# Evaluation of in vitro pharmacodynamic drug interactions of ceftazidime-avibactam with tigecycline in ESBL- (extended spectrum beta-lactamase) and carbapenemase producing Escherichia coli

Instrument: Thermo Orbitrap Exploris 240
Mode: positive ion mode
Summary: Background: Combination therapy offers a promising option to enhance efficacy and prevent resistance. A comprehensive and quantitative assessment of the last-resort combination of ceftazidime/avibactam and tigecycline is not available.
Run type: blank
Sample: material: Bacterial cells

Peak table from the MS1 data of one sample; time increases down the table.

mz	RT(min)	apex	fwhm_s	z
608.384	0.90	5.7e5	5	1
98.060	0.90	3.0e5	41	-
273.138	0.90	1.1e5	11	-
490.285	0.90	6.8e4	4	-
184.133	0.90	5.5e4	14	-
168.102	0.90	5.4e4	35	-
151.086	0.90	5.3e4	13	-
200.128	0.90	3.3e4	7	-
230.248	0.92	6.0e5	6	1
223.154	0.92	2.6e5	3	-
402.233	0.92	1.9e5	4	-
446.259	0.92	1.1e5	4	-
228.417	0.92	1.1e5	17	-
144.982	0.92	7.4e4	4	-
286.310	0.92	5.8e4	7	-
94.065	0.92	4.6e4	28	-
186.221	0.93	1.0e6	5	-
130.159	0.93	9.2e5	4	-
116.143	0.93	5.8e5	5	-
209.138	0.93	5.3e5	4	-
244.227	0.93	5.0e5	3	-
133.086	0.93	4.7e5	3	-
256.176	0.93	4.5e5	4	-
87.044	0.93	1.8e5	8	-
125.107	0.93	1.6e5	6	-
139.123	0.93	1.4e5	7	-
227.175	0.93	1.3e5	6	-
342.202	0.93	1.2e5	6	-
114.091	0.93	1.1e5	7	-
186.981	0.93	1.0e5	6	-
302.207	0.93	8.4e4	7	-
157.133	0.93	5.7e4	17	-
161.092	0.93	5.6e4	7	-
312.191	0.93	5.4e4	15	-
313.176	0.93	5.0e4	17	-
229.100	0.93	4.9e4	28	-
328.195	0.93	4.1e4	10	-
271.129	0.93	3.9e4	11	-
214.118	0.93	3.9e4	11	-
173.201	0.95	4.5e5	5	-
303.214	0.95	3.3e5	5	-
184.985	0.95	2.6e5	6	-
194.117	0.95	2.3e5	7	-
275.207	0.95	1.8e5	6	-
246.181	0.95	1.3e5	16	-
269.161	0.95	1.1e5	7	-
134.045	0.95	9.4e4	8	-
173.128	0.95	8.3e4	19	-
218.150	0.95	8.3e4	9	-
151.035	0.95	7.6e4	7	-
244.165	0.95	7.5e4	27	-
177.102	0.95	6.1e4	20	-
212.111	0.95	5.7e4	12	-
179.118	0.95	4.9e4	15	-
196.116	0.95	4.9e4	16	-
145.069	0.95	4.8e4	15	-
147.076	0.95	4.8e4	61	-
107.053	0.95	4.4e4	22	-
230.121	0.95	3.7e4	11	-
102.128	0.97	1.8e6	7	1
74.060	0.97	8.4e5	18	-
175.119	0.97	4.1e5	6	-
74.096	0.97	3.8e5	39	-
100.112	0.97	3.7e5	5	-
145.170	0.97	3.0e5	6	-
111.092	0.97	3.0e5	7	-
284.172	0.97	1.5e5	5	-
376.255	0.97	1.3e5	5	-
168.069	0.97	1.2e5	14	-
184.144	0.97	8.1e4	5	-
276.155	0.97	7.4e4	5	-
220.137	0.97	7.1e4	31	-
281.149	0.97	7.0e4	28	-
249.134	0.97	6.6e4	45	-
225.127	0.97	6.4e4	7	-
180.113	0.97	4.6e4	28	-
273.127	0.97	4.5e4	13	-
156.113	0.97	4.4e4	32	-
97.076	0.98	9.8e4	11	-
189.102	0.98	5.4e4	43	-
243.279	0.98	4.4e4	7	-
142.097	0.98	3.8e4	6	-
80.049	1.00	9.8e4	18	-
145.105	1.00	4.9e4	43	-
74.096	1.01	3.9e5	17	-
182.117	1.03	3.9e4	23	-
707.490	1.03	3.8e4	19	-
236.139	1.03	3.5e4	16	-
173.078	1.04	1.6e5	10	-
202.107	1.04	4.5e4	7	-
143.089	1.04	3.8e4	7	-
183.084	1.04	3.8e4	30	-
151.096	1.06	2.4e5	16	-
195.149	1.06	4.3e4	18	-
126.101	1.06	3.6e4	10	-
104.070	1.09	1.4e6	23	-
148.077	1.09	1.0e5	32	-
236.128	1.09	3.7e4	9	-
261.127	1.09	3.2e4	6	-
134.106	1.11	5.6e4	21	-
170.129	1.11	4.5e4	28	-
225.160	1.11	4.5e4	20	-
116.089	1.11	4.1e4	5	-
135.027	1.11	3.7e4	19	-
154.097	1.11	3.6e4	10	-
132.105	1.12	4.9e4	7	-
84.081	1.14	3.0e5	8	-
200.164	1.14	3.5e4	10	-
117.074	1.15	1.0e6	7	-
139.086	1.15	7.9e4	22	-
228.419	1.15	6.5e4	8	-
630.191	1.15	4.0e4	7	-
122.083	1.17	2.7e5	8	-
92.110	1.17	4.9e4	111	-
259.107	1.17	3.7e4	5	-
180.102	1.17	3.5e4	11	-
100.076	1.18	7.8e5	81	-
173.201	1.18	1.3e5	10	-
171.185	1.18	1.2e5	7	-
131.129	1.18	7.8e4	15	-
145.069	1.18	4.9e4	6	-
504.833	1.20	8.7e4	13	-
165.102	1.20	5.7e4	27	-
292.165	1.20	3.5e4	22	-
123.084	1.21	6.5e5	259	-
140.082	1.21	8.0e4	102	-
173.074	1.21	4.2e4	23	-
488.822	1.21	3.8e4	8	-
195.088	1.21	3.8e4	12	-
129.074	1.21	3.8e4	16	-
490.817	1.23	1.0e5	13	-
121.065	1.23	9.9e4	60	-
243.189	1.23	8.8e4	35	-
212.139	1.23	5.7e4	38	-
564.358	1.23	4.5e4	6	-
720.873	1.23	4.0e4	10	-
200.128	1.23	3.4e4	12	-
432.280	1.24	1.2e5	10	-
486.822	1.24	7.3e4	15	-
89.042	1.24	3.7e4	19	-
610.183	1.24	3.4e4	12	-
76.039	1.26	7.2e5	13	-
344.228	1.26	2.6e5	7	-
527.849	1.26	2.2e5	13	1
388.254	1.26	1.9e5	8	-
708.510	1.26	1.6e5	29	-
327.201	1.26	7.8e4	8	-
496.420	1.26	6.0e4	34	-
259.123	1.26	5.9e4	82	-
380.337	1.26	4.7e4	31	-
154.097	1.26	4.3e4	9	-
133.099	1.26	3.8e4	24	-
117.074	1.28	1.2e6	9	-
131.118	1.28	6.3e5	488	-
283.175	1.28	3.0e5	6	1
300.201	1.28	2.1e5	6	-
144.982	1.28	1.3e5	11	-
240.171	1.28	4.6e4	68	-
540.446	1.28	4.3e4	22	-
759.567	1.28	4.1e4	4	-
611.627	1.28	3.7e4	13	-
525.854	1.28	3.6e4	11	-
243.097	1.28	3.6e4	25	-
309.227	1.28	3.6e4	5	-
134.070	1.28	3.4e4	19	-
84.081	1.29	3.0e5	7	-
236.122	1.29	1.0e5	39	-
209.128	1.29	6.0e4	19	-
408.368	1.29	4.7e4	24	-
197.165	1.29	4.4e4	199	-
294.181	1.29	3.8e4	19	-
584.473	1.29	3.7e4	7	-
256.177	1.31	1.2e5	19	-
116.088	1.31	7.2e4	28	-
209.103	1.31	6.3e4	24	-
124.039	1.31	3.5e4	15	-
306.306	1.32	9.8e4	24	-
360.362	1.32	8.9e4	13	-
227.158	1.32	7.8e4	25	-
778.516	1.32	5.5e4	12	-
146.980	1.32	5.3e4	11	-
91.053	1.32	4.3e4	16	-
118.077	1.32	3.8e4	19	-
288.253	1.32	3.5e4	9	-
629.194	1.32	3.5e4	7	-
239.149	1.34	6.6e5	6	1
453.325	1.34	1.9e5	168	1
273.138	1.34	1.2e5	25	-
228.196	1.34	9.9e4	31	-
229.174	1.34	7.6e4	36	-
336.311	1.34	4.4e4	18	-
199.127	1.34	4.0e4	16	-
102.091	1.34	3.4e4	11	-
270.315	1.35	4.9e5	5	1
537.535	1.35	3.7e5	30	1
565.566	1.35	2.4e5	27	1
664.456	1.35	9.9e4	25	1
159.124	1.35	8.8e4	15	-
480.353	1.35	5.1e4	24	-
216.134	1.35	4.3e4	24	-
158.190	1.35	4.3e4	4	-
242.284	1.37	1.5e5	6	-
167.154	1.37	9.8e4	6	-
272.258	1.37	9.7e4	5	-
214.253	1.37	7.3e4	5	-
559.517	1.37	5.1e4	67	-
681.482	1.37	3.9e4	12	-
130.159	1.38	4.6e5	4	-
217.104	1.38	3.4e5	4	-
144.174	1.38	1.3e5	4	-
240.180	1.38	1.1e5	5	-
133.086	1.38	8.5e4	5	-
172.097	1.38	6.0e4	63	-
241.118	1.38	4.9e4	43	-
207.087	1.38	4.6e4	29	-
279.093	1.38	3.2e4	24	-
74.060	1.40	8.1e5	54	-
76.039	1.40	7.4e5	18	-
188.201	1.40	3.7e5	5	-
186.221	1.40	2.5e5	6	-
228.419	1.40	7.7e4	6	-
257.169	1.40	7.0e4	22	-
244.173	1.40	5.5e4	27	-
141.113	1.40	4.2e4	10	-
129.074	1.40	4.2e4	11	-
219.080	1.40	4.0e4	15	-
151.057	1.40	4.0e4	13	-
235.108	1.40	3.5e4	5	-
134.035	1.41	5.9e4	15	-
201.087	1.41	5.7e4	12	-
593.597	1.41	5.5e4	21	-
244.190	1.41	3.3e4	13	-
106.050	1.43	9.5e5	34	-
98.060	1.43	2.9e5	19	-
148.116	1.43	6.8e4	56	-
146.027	1.43	6.3e4	136	-
140.070	1.43	5.0e4	62	-
319.284	1.43	4.3e4	86	-
269.149	1.43	3.6e4	9	-
301.129	1.43	3.3e4	7	-
84.081	1.44	3.1e5	9	-
173.092	1.44	9.7e4	145	-
582.593	1.44	8.7e4	41	1
255.153	1.44	8.3e4	24	-
226.107	1.44	4.8e4	19	-
295.105	1.44	4.7e4	22	-
188.128	1.44	4.3e4	14	-
284.160	1.44	4.3e4	16	-
212.103	1.44	4.1e4	38	-
512.415	1.46	6.6e4	41	-
203.103	1.46	5.8e4	19	-
356.254	1.46	5.7e4	18	-
778.516	1.46	5.2e4	50	-
342.148	1.46	5.0e4	17	-
216.106	1.46	4.7e4	25	-
91.053	1.46	3.6e4	20	-
143.089	1.46	3.5e4	10	-
180.077	1.46	3.4e4	10	-
482.405	1.48	9.9e4	28	-
709.514	1.48	8.9e4	31	-
204.142	1.48	6.2e4	18	-
265.116	1.48	4.6e4	8	-
740.220	1.48	4.3e4	5	-
614.483	1.48	4.2e4	53	-
230.121	1.48	3.2e4	11	-
104.071	1.49	9.3e5	8	-
138.055	1.49	8.5e4	60	-
226.180	1.49	7.5e4	28	-
610.623	1.49	6.7e4	31	-
394.353	1.49	5.7e4	63	-
220.133	1.49	5.6e4	53	-
312.192	1.49	5.1e4	64	-
370.233	1.49	4.8e4	39	-
299.160	1.49	4.4e4	20	-
320.160	1.49	4.1e4	6	-
681.483	1.49	3.7e4	6	-
228.142	1.51	1.0e5	33	-
468.389	1.51	8.8e4	26	-
94.065	1.51	6.7e4	10	-
287.154	1.51	5.7e4	45	-
259.111	1.51	5.2e4	11	-
76.076	1.51	4.7e4	73	-
86.095	1.51	3.8e4	60	-
298.176	1.51	3.4e4	14	-
117.074	1.52	1.3e6	10	-
151.096	1.52	7.0e5	4	-
89.060	1.52	1.9e5	4	-
342.202	1.52	1.8e5	5	-
202.216	1.52	1.3e5	4	-
192.086	1.52	7.8e4	29	-
116.053	1.52	7.6e4	51	-
239.114	1.52	5.7e4	257	-
302.207	1.52	5.5e4	65	-
273.127	1.52	4.1e4	47	-
173.078	1.54	3.4e5	4	-
116.143	1.54	3.3e5	4	-
139.123	1.54	1.9e5	6	-
227.175	1.54	1.5e5	5	-
61.048	1.54	1.3e5	9	-
123.055	1.54	9.9e4	7	-
183.076	1.54	8.2e4	13	-
97.040	1.54	7.7e4	18	-
185.165	1.54	6.4e4	29	-
233.095	1.54	5.3e4	108	-
354.311	1.54	5.1e4	5	-
96.044	1.54	4.9e4	42	-
556.441	1.54	4.7e4	179	-
236.128	1.54	4.3e4	22	-
212.111	1.54	3.9e4	30	-
84.044	1.55	2.4e5	11	-
98.071	1.55	1.4e5	6	-
496.339	1.55	6.9e4	4	-
262.126	1.55	5.0e4	117	-
367.201	1.55	3.8e4	18	-
170.081	1.55	3.6e4	27	-
540.447	1.55	3.4e4	21	-
170.129	1.57	4.7e4	32	-
202.107	1.57	4.3e4	14	-
102.091	1.57	3.9e4	6	-
263.142	1.58	6.2e4	55	-
234.153	1.58	5.5e4	11	-
174.076	1.58	4.1e4	21	-
218.150	1.58	3.7e4	16	-
328.195	1.58	3.6e4	28	-
74.096	1.60	3.5e5	17	-
175.119	1.60	7.4e4	68	-
183.084	1.60	4.7e4	21	-
169.061	1.60	3.4e4	13	-
60.044	1.61	1.3e6	6	-
210.135	1.61	4.8e5	4	-
139.050	1.61	2.4e5	4	-
402.233	1.61	5.1e4	5	-
180.113	1.61	3.9e4	18	-
212.103	1.61	3.7e4	12	-
305.149	1.61	3.4e4	5	-
76.094	1.63	5.1e4	65	-
124.087	1.63	4.2e4	31	-
195.149	1.63	3.7e4	29	-
118.077	1.63	3.6e4	19	-
314.207	1.64	5.3e4	70	-
126.101	1.64	3.4e4	13	-
593.597	1.64	3.3e4	8	-
102.128	1.66	6.5e5	7	-
159.121	1.66	6.9e4	58	-
221.095	1.66	6.0e4	82	-
161.092	1.66	4.6e4	58	-
328.186	1.66	3.9e4	8	-
153.066	1.66	3.8e4	16	-
98.060	1.68	2.7e5	13	-
135.027	1.68	3.9e4	13	-
130.050	1.69	1.3e6	6	-
116.072	1.69	5.8e5	4	-
74.096	1.69	4.1e5	37	-
98.096	1.69	9.5e4	25	-
520.332	1.69	6.3e4	5	-
292.165	1.69	4.6e4	13	-
307.165	1.69	4.3e4	21	-
133.099	1.69	3.6e4	9	-
176.164	1.71	1.1e5	5	-
104.070	1.72	1.3e6	27	-
358.207	1.72	6.5e4	8	-
285.217	1.72	5.3e4	71	-
182.117	1.72	4.5e4	21	-
286.176	1.72	4.2e4	17	-
269.149	1.72	3.5e4	30	-
102.055	1.74	7.5e5	404	-
476.306	1.74	1.1e5	5	-
68.049	1.74	4.8e4	65	-
84.081	1.75	3.0e5	15	-
123.103	1.75	7.0e4	66	-
131.129	1.75	6.5e4	9	-
173.074	1.77	4.3e4	45	-
304.176	1.77	4.0e4	16	-
178.061	1.77	3.7e4	13	-
76.039	1.78	7.3e5	17	-
132.105	1.78	5.5e4	14	-
600.467	1.78	3.2e4	29	-
432.280	1.80	1.4e5	6	-
112.112	1.80	4.4e4	32	-
106.050	1.81	8.3e5	17	-
200.128	1.81	3.3e4	5	-
100.039	1.83	4.5e4	26	-
258.145	1.83	3.6e4	8	-
208.108	1.83	3.4e4	28	-
116.072	1.84	5.0e5	6	-
238.155	1.84	3.7e4	8	-
130.050	1.86	1.2e6	14	-
70.066	1.86	7.4e4	8	-
151.086	1.86	4.5e4	35	-
122.098	1.87	9.0e4	6	-
258.189	1.87	6.6e4	78	-
314.181	1.87	6.4e4	7	-
261.127	1.87	4.3e4	64	-
259.107	1.87	3.7e4	13	-
176.111	1.87	3.2e4	6	-
76.039	1.89	7.1e5	9	-
116.068	1.89	2.1e5	15	-
388.254	1.89	1.8e5	6	-
297.154	1.89	5.9e4	6	-
94.062	1.89	4.4e4	7	-
